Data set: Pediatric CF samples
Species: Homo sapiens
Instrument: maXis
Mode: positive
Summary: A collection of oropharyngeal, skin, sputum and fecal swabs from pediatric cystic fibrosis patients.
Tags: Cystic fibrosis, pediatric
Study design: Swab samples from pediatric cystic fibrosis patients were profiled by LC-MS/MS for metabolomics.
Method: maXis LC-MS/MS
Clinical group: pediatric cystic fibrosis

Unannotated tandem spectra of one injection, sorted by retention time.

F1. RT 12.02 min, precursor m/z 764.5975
ions = [
    (115.076,277),
    (175.132,339),
    (306.199,354),
    (367.268,277),
    (389.245,274),
    (445.288,999),
    (447.297,476),
    (463.310,484),
    (467.303,300),
    (496.325,347),
    (505.323,528),
    (761.574,519),
    (762.570,522),
    (764.587,799)
]

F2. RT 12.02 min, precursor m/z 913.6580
ions = [
    (175.128,130),
    (347.222,98),
    (445.230,96),
    (513.393,123),
    (514.380,115),
    (557.428,157),
    (569.445,100),
    (802.151,110),
    (909.633,130),
    (910.610,145),
    (910.675,222),
    (910.717,149),
    (911.644,539),
    (913.653,999)
]

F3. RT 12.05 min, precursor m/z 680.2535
ions = [
    (283.261,91),
    (284.266,53),
    (337.103,470),
    (338.107,96),
    (365.134,999),
    (366.139,184),
    (397.268,52)
]

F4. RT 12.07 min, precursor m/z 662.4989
ions = [
    (117.092,899),
    (157.121,398),
    (175.134,999),
    (233.176,942),
    (291.217,412),
    (309.278,914),
    (310.280,530),
    (311.295,395),
    (389.251,469),
    (409.264,338),
    (447.291,773),
    (505.334,524),
    (563.375,800),
    (621.415,476)
]

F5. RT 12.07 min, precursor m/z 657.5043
ions = [
    (157.123,67),
    (186.126,58),
    (309.278,999),
    (310.282,248),
    (311.288,97),
    (315.155,106),
    (317.173,107),
    (347.220,61),
    (359.220,56),
    (373.233,506),
    (374.230,68),
    (505.337,68),
    (655.515,125),
    (657.505,262)
]

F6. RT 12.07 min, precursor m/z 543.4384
ions = [
    (107.084,84),
    (121.060,90),
    (157.104,89),
    (199.156,81),
    (201.086,205),
    (217.122,104),
    (227.208,95),
    (255.117,83),
    (259.163,999),
    (260.180,81),
    (283.264,189),
    (367.138,106),
    (541.428,75),
    (543.445,158)
]

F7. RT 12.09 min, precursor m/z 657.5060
ions = [
    (115.080,43),
    (117.091,74),
    (291.222,67),
    (309.277,999),
    (310.281,181),
    (311.287,103),
    (373.233,57),
    (655.524,99),
    (657.506,601)
]

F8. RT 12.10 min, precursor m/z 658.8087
ions = [
    (99.083,43),
    (117.092,97),
    (157.120,52),
    (175.132,79),
    (233.175,115),
    (309.277,999),
    (310.281,247),
    (311.298,100),
    (389.253,48),
    (447.294,92),
    (459.365,44),
    (505.329,47),
    (621.420,58),
    (655.489,51)
]

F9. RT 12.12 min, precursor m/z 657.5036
ions = [
    (115.074,58),
    (117.091,112),
    (175.134,139),
    (233.175,80),
    (309.278,999),
    (310.282,235),
    (311.292,136),
    (341.200,50),
    (373.231,50),
    (389.247,50),
    (447.292,61),
    (654.515,72),
    (655.491,90),
    (657.503,397)
]

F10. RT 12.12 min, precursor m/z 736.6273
ions = [
    (133.100,65),
    (197.115,70),
    (219.158,62),
    (255.231,999),
    (283.260,119),
    (297.277,135),
    (313.211,87),
    (411.372,116),
    (453.291,138),
    (455.307,82),
    (481.343,63),
    (734.532,71),
    (734.623,115),
    (736.626,133)
]

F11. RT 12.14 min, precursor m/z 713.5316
ions = [
    (207.145,140),
    (309.279,168),
    (385.239,140),
    (400.230,122),
    (401.230,999),
    (402.234,171),
    (403.236,246),
    (413.259,118),
    (429.262,138),
    (530.418,121),
    (553.401,125),
    (710.588,124),
    (711.525,230),
    (713.539,985)
]

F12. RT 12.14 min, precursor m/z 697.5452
ions = [
    (127.111,145),
    (133.102,123),
    (233.076,105),
    (283.261,100),
    (309.274,155),
    (311.291,124),
    (383.216,186),
    (385.234,181),
    (399.214,99),
    (401.231,99),
    (411.250,216),
    (413.266,165),
    (695.578,329),
    (697.553,999)
]

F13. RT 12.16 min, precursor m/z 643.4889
ions = [
    (297.278,108),
    (309.279,150),
    (317.170,999),
    (318.178,429),
    (329.252,112),
    (338.106,175),
    (343.220,115),
    (357.232,104),
    (365.136,103),
    (389.169,128),
    (501.396,112),
    (641.465,180),
    (641.502,170),
    (643.485,605)
]

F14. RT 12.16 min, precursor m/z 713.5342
ions = [
    (93.072,164),
    (302.182,141),
    (401.231,841),
    (402.233,335),
    (403.243,251),
    (427.306,125),
    (429.256,239),
    (429.294,111),
    (431.278,177),
    (668.131,129),
    (709.560,113),
    (711.533,286),
    (711.566,338),
    (713.530,999)
]

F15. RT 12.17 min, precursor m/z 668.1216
ions = [
    (117.092,350),
    (175.132,250),
    (186.125,309),
    (233.174,296),
    (380.243,290),
    (389.251,440),
    (438.286,294),
    (447.291,585),
    (467.309,347),
    (505.333,415),
    (563.372,432),
    (621.414,366),
    (665.562,471),
    (668.119,999)
]

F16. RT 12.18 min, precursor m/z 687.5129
ions = [
    (119.089,158),
    (173.130,86),
    (282.276,95),
    (283.261,132),
    (300.288,92),
    (403.246,875),
    (404.252,297),
    (431.275,87),
    (501.385,102),
    (667.452,145),
    (668.115,158),
    (684.523,84),
    (685.497,204),
    (687.514,999)
]

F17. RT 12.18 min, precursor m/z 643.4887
ions = [
    (217.118,77),
    (279.197,73),
    (283.258,88),
    (309.272,113),
    (317.173,999),
    (318.176,266),
    (327.189,81),
    (359.221,180),
    (361.237,173),
    (389.166,222),
    (640.520,98),
    (641.471,159),
    (641.525,125),
    (643.485,597)
]

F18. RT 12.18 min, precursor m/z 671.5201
ions = [
    (283.264,129),
    (387.252,729),
    (388.248,332),
    (417.266,141),
    (602.509,205),
    (603.512,120),
    (667.783,917),
    (668.114,626),
    (668.449,999),
    (668.787,597),
    (669.131,200),
    (669.506,249),
    (669.586,229),
    (671.519,688)
]

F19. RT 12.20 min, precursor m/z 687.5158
ions = [
    (217.119,81),
    (255.232,104),
    (283.261,150),
    (339.323,46),
    (375.220,49),
    (402.224,48),
    (403.241,999),
    (404.245,117),
    (405.244,82),
    (431.271,45),
    (667.783,100),
    (684.497,60),
    (685.498,156),
    (687.516,702)
]

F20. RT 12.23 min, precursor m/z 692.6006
ions = [
    (209.115,72),
    (223.136,84),
    (255.231,999),
    (256.235,273),
    (258.121,76),
    (283.261,126),
    (297.276,98),
    (309.276,96),
    (311.296,81),
    (383.218,76),
    (667.449,113),
    (667.787,164),
    (668.125,97),
    (689.523,302)
]

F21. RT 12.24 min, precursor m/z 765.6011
ions = [
    (117.092,699),
    (409.269,827),
    (438.285,888),
    (445.293,834),
    (447.285,580),
    (467.309,827),
    (496.333,631),
    (563.387,508),
    (621.415,586),
    (631.460,459),
    (679.462,472),
    (763.583,941),
    (763.618,661),
    (765.611,999)
]

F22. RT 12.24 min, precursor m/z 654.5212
ions = [
    (309.279,189),
    (337.104,999),
    (338.106,430),
    (339.106,41),
    (345.237,50),
    (369.240,240)
]

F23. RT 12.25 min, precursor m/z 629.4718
ions = [
    (95.087,153),
    (233.081,170),
    (283.261,999),
    (315.155,291),
    (317.177,201),
    (319.188,492),
    (320.195,112),
    (345.203,192),
    (345.239,545),
    (347.228,118),
    (395.358,107),
    (471.380,120),
    (561.447,129),
    (627.446,280)
]

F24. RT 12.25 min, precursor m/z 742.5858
ions = [
    (109.064,168),
    (147.116,195),
    (189.163,104),
    (226.949,106),
    (251.124,105),
    (412.358,101),
    (427.284,97),
    (429.261,106),
    (737.492,94),
    (738.502,99),
    (739.598,440),
    (740.555,103),
    (740.605,302),
    (742.582,999)
]

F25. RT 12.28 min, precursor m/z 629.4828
ions = [
    (133.083,105),
    (233.069,176),
    (241.083,105),
    (283.261,448),
    (315.155,213),
    (317.166,390),
    (319.184,525),
    (345.200,151),
    (345.235,999),
    (346.215,115),
    (346.244,272),
    (347.224,137),
    (627.453,179),
    (627.491,160)
]

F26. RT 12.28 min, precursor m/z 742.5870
ions = [
    (83.060,104),
    (115.066,137),
    (153.094,106),
    (157.102,119),
    (193.115,104),
    (219.134,101),
    (226.940,143),
    (265.254,105),
    (412.375,116),
    (429.262,135),
    (621.420,145),
    (739.547,230),
    (740.599,185),
    (742.580,999)
]

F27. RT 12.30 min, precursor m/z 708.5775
ions = [
    (139.075,43),
    (151.114,55),
    (183.103,52),
    (209.124,47),
    (267.156,45),
    (279.156,52),
    (297.171,94),
    (361.234,273),
    (365.133,999),
    (366.141,223),
    (379.252,65),
    (639.503,70),
    (706.594,42),
    (708.584,160)
]

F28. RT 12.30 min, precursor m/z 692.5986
ions = [
    (187.144,47),
    (203.143,49),
    (205.151,46),
    (255.230,999),
    (256.236,60),
    (283.261,130),
    (309.273,57),
    (383.220,64),
    (404.255,61),
    (667.451,151),
    (667.796,83),
    (689.517,135),
    (690.539,79),
    (692.605,47)
]

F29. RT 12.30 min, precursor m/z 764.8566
ions = [
    (117.093,462),
    (175.131,826),
    (186.122,452),
    (233.177,539),
    (244.169,445),
    (438.283,501),
    (445.296,669),
    (447.299,999),
    (505.330,651),
    (525.350,473),
    (554.375,700),
    (737.510,470),
    (761.565,590),
    (764.853,970)
]

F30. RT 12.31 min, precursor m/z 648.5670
ions = [
    (255.231,115),
    (337.104,999),
    (338.107,130)
]

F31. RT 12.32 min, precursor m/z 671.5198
ions = [
    (301.173,63),
    (309.276,132),
    (359.218,94),
    (385.228,71),
    (387.250,959),
    (388.254,280),
    (389.231,108),
    (555.437,109),
    (667.784,156),
    (668.122,270),
    (668.459,259),
    (668.796,62),
    (669.508,116),
    (671.521,999)
]

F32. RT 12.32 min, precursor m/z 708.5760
ions = [
    (151.110,53),
    (177.165,52),
    (209.115,83),
    (223.130,102),
    (297.165,53),
    (361.241,248),
    (362.235,51),
    (365.135,999),
    (366.138,330),
    (367.133,54),
    (379.253,52),
    (639.496,67),
    (667.779,52),
    (708.573,66)
]

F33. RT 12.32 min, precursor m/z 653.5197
ions = [
    (337.103,999),
    (338.104,254),
    (369.239,128),
    (370.246,44),
    (653.529,188)
]

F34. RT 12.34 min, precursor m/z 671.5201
ions = [
    (301.177,81),
    (309.276,65),
    (359.221,67),
    (387.248,999),
    (387.310,43),
    (388.252,230),
    (389.227,102),
    (555.433,119),
    (556.440,52),
    (667.784,213),
    (668.124,169),
    (668.457,200),
    (669.512,87),
    (671.519,968)
]

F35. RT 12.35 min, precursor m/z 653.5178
ions = [
    (337.103,999),
    (338.107,247),
    (369.237,122)
]

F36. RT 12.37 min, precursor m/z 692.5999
ions = [
    (179.109,47),
    (255.231,999),
    (256.233,166),
    (283.259,146),
    (297.280,106),
    (309.271,77),
    (383.217,49),
    (405.256,60),
    (411.251,51),
    (627.443,56),
    (667.783,67),
    (689.521,145),
    (690.552,55),
    (692.597,90)
]

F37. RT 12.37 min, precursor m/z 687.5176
ions = [
    (199.154,173),
    (216.924,144),
    (282.285,129),
    (283.262,196),
    (347.222,149),
    (403.244,791),
    (404.249,266),
    (431.280,123),
    (466.800,133),
    (684.535,168),
    (684.594,228),
    (685.494,285),
    (685.534,304),
    (687.515,999)
]

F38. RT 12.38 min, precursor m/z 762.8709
ions = [
    (117.090,925),
    (175.133,999),
    (233.175,919),
    (273.192,486),
    (291.216,509),
    (302.208,391),
    (389.247,553),
    (445.297,429),
    (447.294,662),
    (496.329,529),
    (505.331,759),
    (621.416,445),
    (679.460,453),
    (737.498,597)
]

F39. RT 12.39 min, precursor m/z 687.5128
ions = [
    (282.278,178),
    (283.259,215),
    (297.274,142),
    (300.288,194),
    (331.218,135),
    (389.234,223),
    (403.242,438),
    (495.824,133),
    (503.323,148),
    (563.369,232),
    (666.646,145),
    (677.444,177),
    (685.519,555),
    (687.510,999)
]

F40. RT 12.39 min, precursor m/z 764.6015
ions = [
    (117.091,441),
    (175.132,999),
    (233.175,963),
    (389.251,462),
    (409.267,613),
    (438.286,573),
    (445.287,649),
    (447.296,557),
    (496.326,511),
    (505.338,841),
    (679.471,558),
    (737.494,504),
    (762.645,405),
    (764.595,570)
]

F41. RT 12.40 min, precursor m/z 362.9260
ions = [
    (90.974,118),
    (105.033,357),
    (106.031,77),
    (123.096,64),
    (158.964,172),
    (162.995,59),
    (163.075,999),
    (164.082,132),
    (243.099,148)
]

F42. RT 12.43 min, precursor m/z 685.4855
ions = [
    (115.078,742),
    (117.089,595),
    (175.135,588),
    (233.175,696),
    (282.286,488),
    (445.274,531),
    (447.301,586),
    (563.391,545),
    (621.421,733),
    (666.643,812),
    (667.637,574),
    (679.463,645),
    (682.556,658),
    (683.518,999)
]

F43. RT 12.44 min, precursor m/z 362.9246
ions = [
    (90.977,88),
    (105.033,569),
    (106.035,70),
    (158.965,92),
    (163.075,999),
    (164.077,266),
    (165.080,155),
    (243.098,280),
    (261.114,76),
    (361.219,123)
]

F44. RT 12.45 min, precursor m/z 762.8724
ions = [
    (115.076,471),
    (117.092,762),
    (157.124,494),
    (175.133,870),
    (215.144,396),
    (233.174,999),
    (273.186,387),
    (389.248,403),
    (447.293,584),
    (505.339,488),
    (621.422,392),
    (679.459,460),
    (737.515,416),
    (760.575,420)
]

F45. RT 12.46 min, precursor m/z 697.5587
ions = [
    (255.228,98),
    (256.234,50),
    (307.262,65),
    (323.202,56),
    (383.218,45),
    (387.260,47),
    (401.230,64),
    (417.265,43),
    (441.298,50),
    (560.494,51),
    (631.466,36),
    (695.523,192),
    (695.583,227),
    (697.557,999)
]

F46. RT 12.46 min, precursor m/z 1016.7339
ions = [
    (99.078,245),
    (117.093,293),
    (175.132,269),
    (241.185,243),
    (244.167,276),
    (273.204,272),
    (291.224,248),
    (328.247,232),
    (505.352,395),
    (1013.745,437),
    (1014.230,260),
    (1014.282,267),
    (1015.233,285),
    (1016.745,999)
]

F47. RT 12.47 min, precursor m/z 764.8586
ions = [
    (117.093,260),
    (175.135,481),
    (233.172,270),
    (273.187,348),
    (389.253,267),
    (409.259,290),
    (447.292,374),
    (496.329,331),
    (505.332,252),
    (525.358,298),
    (563.379,382),
    (737.497,366),
    (761.565,272),
    (764.862,999)
]

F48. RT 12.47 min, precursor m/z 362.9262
ions = [
    (105.035,999),
    (106.037,330),
    (144.983,66),
    (163.078,358),
    (197.083,51),
    (227.126,71)
]

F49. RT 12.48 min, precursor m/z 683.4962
ions = [
    (117.091,688),
    (175.132,480),
    (186.124,275),
    (233.173,449),
    (291.215,376),
    (337.099,526),
    (338.110,438),
    (365.136,898),
    (366.139,999),
    (367.140,647),
    (447.289,524),
    (505.336,383),
    (621.419,424),
    (681.551,595)
]

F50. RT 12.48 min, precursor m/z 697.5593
ions = [
    (115.080,42),
    (215.152,46),
    (256.235,69),
    (283.270,52),
    (309.284,58),
    (383.218,104),
    (385.232,57),
    (411.250,43),
    (413.258,51),
    (635.510,59),
    (694.596,44),
    (695.535,141),
    (695.573,243),
    (697.561,999)
]

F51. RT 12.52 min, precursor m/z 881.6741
ions = [
    (118.093,192),
    (122.101,126),
    (255.229,138),
    (309.254,132),
    (311.293,446),
    (312.300,180),
    (379.235,142),
    (403.249,145),
    (428.801,138),
    (497.359,133),
    (519.445,117),
    (597.408,145),
    (879.650,341),
    (881.676,999)
]

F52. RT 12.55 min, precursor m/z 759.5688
ions = [
    (117.090,800),
    (157.119,344),
    (175.132,999),
    (233.174,730),
    (273.188,320),
    (389.250,373),
    (445.227,314),
    (447.292,285),
    (505.332,403),
    (563.371,219),
    (679.458,543),
    (737.497,427),
    (756.573,205),
    (757.565,349)
]

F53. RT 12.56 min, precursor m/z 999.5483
ions = [
    (337.103,999),
    (338.104,180),
    (685.438,100),
    (686.438,88)
]

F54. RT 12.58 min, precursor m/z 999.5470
ions = [
    (337.103,999),
    (338.105,236),
    (685.432,108),
    (686.432,47)
]

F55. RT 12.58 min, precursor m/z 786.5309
ions = [
    (124.087,999),
    (147.083,76),
    (191.178,101),
    (226.953,62),
    (262.243,84),
    (287.205,60),
    (307.254,161),
    (445.227,195),
    (499.353,57),
    (764.855,105),
    (765.192,92),
    (783.604,171),
    (784.622,158),
    (786.532,61)
]

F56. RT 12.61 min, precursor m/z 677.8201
ions = [
    (337.104,144),
    (365.134,301),
    (551.328,162),
    (552.329,42),
    (607.388,478),
    (608.391,120),
    (663.451,999),
    (664.456,270)
]

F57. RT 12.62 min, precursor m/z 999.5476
ions = [
    (337.103,999),
    (338.106,211),
    (685.432,120),
    (686.438,46)
]

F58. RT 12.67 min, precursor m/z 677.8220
ions = [
    (337.104,291),
    (365.134,564),
    (366.137,104),
    (551.325,144),
    (607.388,482),
    (608.392,114),
    (663.451,999),
    (664.452,263)
]

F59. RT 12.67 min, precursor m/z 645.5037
ions = [
    (105.072,50),
    (137.130,80),
    (239.147,57),
    (255.231,999),
    (256.238,91),
    (277.174,49),
    (283.259,131),
    (319.184,300),
    (320.192,56),
    (333.202,73),
    (343.219,72),
    (500.405,51),
    (643.499,144),
    (645.508,153)
]

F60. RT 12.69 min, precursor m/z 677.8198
ions = [
    (115.078,40),
    (117.092,52),
    (157.121,45),
    (175.132,71),
    (337.104,434),
    (338.109,83),
    (365.134,969),
    (366.137,139),
    (551.329,88),
    (552.333,43),
    (607.392,325),
    (608.393,75),
    (663.452,999),
    (664.453,258)
]

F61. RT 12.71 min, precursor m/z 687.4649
ions = [
    (157.123,71),
    (175.133,60),
    (233.174,70),
    (273.184,69),
    (389.251,69),
    (409.267,78),
    (438.285,80),
    (447.294,64),
    (505.334,106),
    (563.381,62),
    (621.416,61),
    (679.459,90),
    (685.435,999),
    (687.458,164)
]

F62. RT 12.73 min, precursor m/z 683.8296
ions = [
    (117.092,802),
    (175.132,969),
    (186.123,612),
    (215.144,733),
    (233.174,999),
    (389.251,570),
    (447.292,939),
    (505.334,633),
    (563.376,607),
    (607.390,551),
    (621.417,582),
    (663.453,757),
    (664.455,826),
    (679.456,545)
]

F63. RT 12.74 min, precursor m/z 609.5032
ions = [
    (131.085,21),
    (159.119,32),
    (173.136,22),
    (177.112,21),
    (195.098,22),
    (255.225,23),
    (281.169,20),
    (283.262,40),
    (323.192,21),
    (327.230,41),
    (511.408,26),
    (574.309,23),
    (607.471,56),
    (609.502,999)
]

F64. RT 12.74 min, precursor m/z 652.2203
ions = [
    (255.229,50),
    (337.103,999),
    (338.107,159)
]

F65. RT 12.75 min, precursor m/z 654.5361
ions = [
    (309.280,46),
    (317.171,55),
    (337.103,999),
    (338.106,451),
    (339.111,41),
    (651.547,79),
    (652.551,63),
    (654.533,244)
]

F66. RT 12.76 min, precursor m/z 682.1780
ions = [
    (117.092,231),
    (175.133,236),
    (233.174,214),
    (337.102,535),
    (365.134,999),
    (366.138,314),
    (389.251,146),
    (447.290,197),
    (505.333,157),
    (563.377,161),
    (607.390,228),
    (663.449,415),
    (664.454,175),
    (679.461,163)
]

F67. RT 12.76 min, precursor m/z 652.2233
ions = [
    (295.189,45),
    (337.103,999),
    (338.107,195)
]

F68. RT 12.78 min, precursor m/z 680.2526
ions = [
    (157.121,57),
    (175.130,66),
    (233.172,61),
    (337.104,487),
    (338.105,73),
    (365.135,999),
    (366.137,210),
    (447.294,84),
    (495.265,161),
    (505.332,148),
    (551.331,146),
    (563.371,64),
    (607.391,173),
    (663.449,84)
]

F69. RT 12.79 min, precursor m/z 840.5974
ions = [
    (117.091,279),
    (175.131,272),
    (189.157,99),
    (233.172,138),
    (273.184,113),
    (311.295,138),
    (322.201,139),
    (389.268,106),
    (495.319,109),
    (737.497,159),
    (796.544,129),
    (837.657,238),
    (837.712,121),
    (838.634,999)
]

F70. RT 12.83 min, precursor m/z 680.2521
ions = [
    (117.090,126),
    (175.133,101),
    (233.173,81),
    (337.103,558),
    (338.107,114),
    (365.135,999),
    (366.137,224),
    (495.264,143),
    (505.330,110),
    (551.331,110),
    (563.375,99),
    (607.391,97),
    (621.421,98),
    (663.450,102)
]

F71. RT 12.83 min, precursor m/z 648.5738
ions = [
    (255.231,319),
    (256.237,57),
    (283.263,57),
    (337.103,999),
    (338.106,118)
]

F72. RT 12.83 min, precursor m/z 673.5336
ions = [
    (189.169,102),
    (226.950,176),
    (281.247,132),
    (309.280,215),
    (331.180,102),
    (359.225,94),
    (361.234,444),
    (362.241,137),
    (385.231,140),
    (387.252,574),
    (449.226,94),
    (670.509,228),
    (671.526,596),
    (673.531,999)
]

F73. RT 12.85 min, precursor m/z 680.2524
ions = [
    (117.091,50),
    (175.132,85),
    (233.174,88),
    (337.103,466),
    (338.107,78),
    (365.135,999),
    (366.137,250),
    (447.289,107),
    (495.265,82),
    (505.336,67),
    (551.327,123),
    (563.375,52),
    (607.386,75),
    (663.448,57)
]

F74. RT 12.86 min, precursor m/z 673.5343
ions = [
    (93.072,91),
    (163.074,91),
    (275.167,109),
    (281.245,269),
    (283.267,149),
    (309.277,185),
    (359.219,235),
    (360.237,93),
    (361.233,999),
    (362.236,212),
    (387.248,512),
    (388.255,390),
    (671.516,870),
    (673.541,640)
]

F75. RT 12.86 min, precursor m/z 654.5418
ions = [
    (295.188,56),
    (307.266,46),
    (317.167,114),
    (337.103,999),
    (338.106,403),
    (339.107,58),
    (651.544,75),
    (652.553,41),
    (654.533,116)
]

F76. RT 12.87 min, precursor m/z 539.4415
ions = [
    (137.094,44),
    (224.095,51),
    (227.096,40),
    (227.137,999),
    (227.168,43),
    (227.210,63),
    (228.143,180),
    (282.284,86),
    (283.291,41),
    (327.227,48),
    (493.425,48),
    (537.528,65),
    (539.439,368)
]

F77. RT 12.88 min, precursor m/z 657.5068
ions = [
    (303.188,148),
    (307.256,394),
    (309.273,130),
    (317.174,657),
    (331.947,110),
    (343.213,114),
    (345.207,408),
    (361.233,112),
    (373.225,149),
    (375.255,125),
    (401.266,117),
    (654.533,604),
    (655.529,373),
    (657.501,999)
]

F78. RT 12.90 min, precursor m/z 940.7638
ions = [
    (133.086,117),
    (249.115,104),
    (283.260,999),
    (284.267,340),
    (365.130,92),
    (416.791,79),
    (443.356,102),
    (469.312,76),
    (937.684,79),
    (937.742,101),
    (938.632,87),
    (938.680,83),
    (938.713,91),
    (940.759,459)
]

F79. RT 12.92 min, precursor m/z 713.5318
ions = [
    (205.030,98),
    (217.120,100),
    (233.026,107),
    (251.030,63),
    (317.214,98),
    (401.231,743),
    (402.233,326),
    (403.243,145),
    (429.259,103),
    (431.273,66),
    (431.321,113),
    (710.534,62),
    (711.564,401),
    (713.528,999)
]

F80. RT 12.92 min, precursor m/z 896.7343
ions = [
    (89.063,106),
    (161.092,97),
    (165.086,98),
    (226.956,114),
    (283.262,999),
    (284.263,139),
    (557.420,151),
    (780.579,104),
    (795.581,122),
    (838.675,97),
    (893.665,223),
    (893.720,120),
    (894.707,339),
    (896.734,521)
]

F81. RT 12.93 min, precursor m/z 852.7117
ions = [
    (133.099,124),
    (227.139,147),
    (233.167,125),
    (283.261,999),
    (284.266,221),
    (337.101,836),
    (338.114,265),
    (516.833,112),
    (539.441,561),
    (540.446,122),
    (848.669,127),
    (849.680,395),
    (850.703,129),
    (852.719,294)
]

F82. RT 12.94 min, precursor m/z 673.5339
ions = [
    (191.143,45),
    (282.274,44),
    (303.230,42),
    (309.280,184),
    (333.209,49),
    (361.233,999),
    (362.238,223),
    (365.131,76),
    (387.246,126),
    (388.254,140),
    (671.531,264),
    (673.537,460)
]

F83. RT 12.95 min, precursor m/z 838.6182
ions = [
    (117.089,484),
    (175.135,596),
    (197.108,350),
    (233.171,999),
    (244.161,385),
    (380.245,416),
    (389.249,512),
    (466.974,337),
    (523.419,446),
    (622.432,335),
    (835.640,591),
    (835.700,411),
    (836.638,604),
    (836.728,964)
]

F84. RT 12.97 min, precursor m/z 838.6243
ions = [
    (175.130,652),
    (291.214,518),
    (380.246,353),
    (438.296,292),
    (447.288,280),
    (467.306,400),
    (525.343,282),
    (736.487,309),
    (834.712,454),
    (835.619,445),
    (835.684,498),
    (836.614,623),
    (836.650,576),
    (836.705,999)
]

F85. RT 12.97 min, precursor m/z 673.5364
ions = [
    (226.948,99),
    (275.168,71),
    (309.281,118),
    (310.280,106),
    (359.218,90),
    (361.233,999),
    (362.237,117),
    (363.241,76),
    (386.236,67),
    (387.248,154),
    (670.503,76),
    (670.558,88),
    (671.526,239),
    (673.543,388)
]

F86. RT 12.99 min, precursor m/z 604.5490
ions = [
    (135.115,99),
    (173.134,124),
    (233.115,126),
    (255.233,999),
    (256.235,317),
    (261.106,107),
    (291.194,289),
    (292.200,100),
    (295.204,93),
    (297.277,83),
    (298.280,100),
    (365.135,315),
    (366.139,79),
    (601.470,125)
]

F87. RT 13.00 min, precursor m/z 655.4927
ions = [
    (216.925,92),
    (307.261,211),
    (317.175,212),
    (321.240,91),
    (337.105,999),
    (338.108,748),
    (339.110,436),
    (343.221,150),
    (371.257,200),
    (499.414,324),
    (500.422,144),
    (652.558,231),
    (653.534,271),
    (655.497,156)
]

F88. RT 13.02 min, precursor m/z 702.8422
ions = [
    (115.073,153),
    (117.093,233),
    (161.135,127),
    (175.136,133),
    (233.169,235),
    (298.975,133),
    (307.265,217),
    (365.136,999),
    (387.248,127),
    (389.232,128),
    (447.290,267),
    (665.536,131),
    (679.463,144),
    (699.547,319)
]

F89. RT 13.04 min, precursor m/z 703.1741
ions = [
    (117.089,135),
    (119.084,110),
    (157.119,143),
    (175.130,305),
    (307.263,169),
    (362.930,115),
    (365.132,999),
    (389.244,147),
    (447.298,108),
    (503.314,108),
    (621.423,123),
    (679.456,130),
    (699.545,117),
    (701.528,329)
]

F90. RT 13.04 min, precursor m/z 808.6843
ions = [
    (97.069,88),
    (213.163,81),
    (215.182,94),
    (226.954,118),
    (283.260,999),
    (284.271,200),
    (413.364,81),
    (437.274,91),
    (443.266,83),
    (489.355,81),
    (804.619,95),
    (805.563,137),
    (806.612,106),
    (808.685,155)
]

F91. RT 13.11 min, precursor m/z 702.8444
ions = [
    (117.093,227),
    (157.120,214),
    (175.133,449),
    (186.125,199),
    (215.150,144),
    (226.952,149),
    (273.186,186),
    (365.136,999),
    (389.243,209),
    (447.297,255),
    (505.336,299),
    (563.375,297),
    (621.426,225),
    (699.541,173)
]
